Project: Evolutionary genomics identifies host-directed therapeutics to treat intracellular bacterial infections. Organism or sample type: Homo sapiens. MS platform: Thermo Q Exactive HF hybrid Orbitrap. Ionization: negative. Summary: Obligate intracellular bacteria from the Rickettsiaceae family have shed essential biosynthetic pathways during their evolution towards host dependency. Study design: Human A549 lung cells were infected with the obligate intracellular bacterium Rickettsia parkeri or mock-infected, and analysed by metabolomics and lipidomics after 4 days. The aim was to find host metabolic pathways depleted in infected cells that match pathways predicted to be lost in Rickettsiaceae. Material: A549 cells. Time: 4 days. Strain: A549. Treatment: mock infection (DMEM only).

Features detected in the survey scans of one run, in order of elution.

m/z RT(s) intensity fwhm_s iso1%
277.2172 256 2.3e5 26 -
754.4654 257 8.2e5 4 49
871.4449 257 2.5e5 4 -
1505.0066 257 2.3e5 3 -
473.2827 257 2.2e5 14 -
508.3725 257 2.0e5 14 -
359.1535 257 1.9e5 18 -
344.1354 257 5.6e5 26 -
810.5368 257 5.3e5 2 48
861.5325 257 2.9e5 4 -
256.0830 257 2.1e5 28 -
494.3603 257 1.7e5 15 -
1591.0043 258 5.7e5 3 89
1567.0077 258 4.9e5 3 90
830.3410 258 3.3e5 3 -
658.4465 258 1.9e5 5 -
1465.9707 258 1.9e5 2 -
756.3198 258 2.8e5 4 -
901.5082 258 1.9e5 4 -
466.3285 258 1.8e5 5 -
939.5243 258 7.0e5 7 55
915.5230 258 6.8e5 5 56
672.4168 258 4.0e5 14 -
411.3845 258 2.9e5 15 -
925.5084 258 2.3e5 3 -
459.3274 259 2.9e5 7 -
770.3374 259 2.8e5 4 -
301.7881 259 8.4e5 5 -
736.3311 259 7.3e5 3 44
646.3033 259 6.8e5 4 40
239.0595 259 4.2e5 6 -
799.3257 259 2.3e5 3 -
301.7953 260 9.1e5 3 -
692.4882 260 7.3e5 4 37
652.4570 260 4.0e5 4 -
666.4727 260 4.0e5 4 -
465.3260 260 3.8e5 26 -
803.1979 260 3.6e5 4 -
775.5621 260 3.2e5 3 -
712.2941 260 3.1e5 2 -
